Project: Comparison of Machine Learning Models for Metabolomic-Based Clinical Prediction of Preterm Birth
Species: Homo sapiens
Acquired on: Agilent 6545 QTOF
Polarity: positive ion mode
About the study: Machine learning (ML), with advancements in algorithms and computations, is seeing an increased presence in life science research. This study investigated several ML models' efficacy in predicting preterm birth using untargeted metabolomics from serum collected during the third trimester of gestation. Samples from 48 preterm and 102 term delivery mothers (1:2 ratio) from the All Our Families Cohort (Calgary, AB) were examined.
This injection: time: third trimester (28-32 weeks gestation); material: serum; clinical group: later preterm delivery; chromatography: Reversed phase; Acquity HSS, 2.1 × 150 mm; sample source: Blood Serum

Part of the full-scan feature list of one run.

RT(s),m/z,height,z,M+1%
646,528.011,8.0e2,-,-
647,331.187,4.6e3,1,15
647,666.428,1.2e3,-,-
647,508.374,1.2e3,1,27
647,663.449,2.0e3,-,-
647,465.244,1.5e3,1,25
647,529.329,1.3e3,-,-
648,543.396,9.2e2,-,-
648,69.994,5.0e3,-,-
648,665.425,4.6e3,2,62
648,662.947,2.5e3,-,-
648,451.280,1.1e3,-,-
648,335.124,9.6e2,-,-
648,537.863,1.0e3,-,-
648,527.677,9.3e2,-,-
649,546.375,3.8e3,-,-
649,529.663,1.1e3,3,51
649,281.171,9.8e2,-,-
649,567.348,2.5e3,-,-
649,537.360,1.5e3,1,26
650,546.877,1.3e3,-,-
651,91.007,1.2e3,-,-
651,409.197,2.3e3,1,24
652,643.412,6.2e3,2,63
652,420.287,1.0e3,2,41
653,649.448,5.4e3,1,26
653,514.988,1.2e3,-,-
653,379.187,5.2e3,1,18
653,428.801,3.1e3,2,46
653,432.281,1.2e3,-,-
654,641.436,2.0e3,-,-
654,513.001,1.1e3,3,82
654,514.653,1.4e3,-,-
654,644.492,1.2e3,1,32
655,157.083,1.2e3,-,-
655,834.612,1.1e3,-,-
655,269.247,9.0e2,-,-
655,331.187,5.2e3,1,17
655,839.568,4.0e3,1,38
655,567.349,1.8e3,-,-
655,490.335,9.3e2,1,40
655,313.212,8.9e2,-,-
655,524.363,3.4e3,-,-
655,640.934,3.1e3,1,30
655,695.396,2.9e3,1,36
655,527.341,2.2e3,-,-
656,465.244,2.1e3,1,31
656,515.850,8.2e2,-,-
656,339.156,3.1e3,1,17
656,369.127,1.1e3,-,-
656,329.207,8.0e2,-,-
657,579.291,6.0e3,1,28
657,500.312,1.1e3,-,-
658,526.840,6.4e3,-,-
658,515.347,1.4e3,-,-
658,324.216,2.6e3,1,23
658,409.197,1.9e3,-,-
658,499.978,1.3e3,-,-
658,411.092,1.1e3,1,37
658,523.861,6.3e3,1,18
658,622.401,1.6e3,-,-
659,621.901,4.3e3,-,-
659,738.472,1.1e3,2,76
659,457.275,8.7e2,-,-
659,498.325,1.0e3,3,90
660,618.921,3.9e3,2,60
661,315.228,1.4e3,1,20
661,201.975,1.3e3,-,-
661,619.924,9.4e2,-,-
662,379.186,5.2e3,1,21
662,409.265,4.8e3,-,-
662,485.303,1.6e3,-,-
662,547.375,1.2e3,-,-
663,331.187,6.5e3,1,17
663,501.848,6.2e3,2,49
663,795.542,4.2e3,1,34
663,409.767,2.0e3,2,32
663,353.207,1.5e3,-,-
663,790.586,1.1e3,-,-
663,485.637,1.1e3,-,-
664,505.329,1.8e3,-,-
664,716.459,1.4e3,2,78
664,406.787,1.0e3,-,-
664,605.421,2.3e3,-,-
664,503.353,1.6e3,-,-
664,493.334,1.3e3,2,54
665,502.851,9.7e2,-,-
665,713.981,9.5e2,1,39
665,91.504,3.7e3,-,-
665,596.908,3.6e3,-,-
665,319.223,1.5e3,1,19
665,483.650,9.4e2,-,-
666,327.228,1.0e3,-,-
666,331.223,8.3e2,-,-
666,459.327,2.2e3,1,31
667,415.301,3.5e3,1,26
667,283.223,6.3e3,1,13
667,597.409,2.5e3,1,12
668,371.276,4.6e3,1,18
668,186.583,2.0e3,2,22
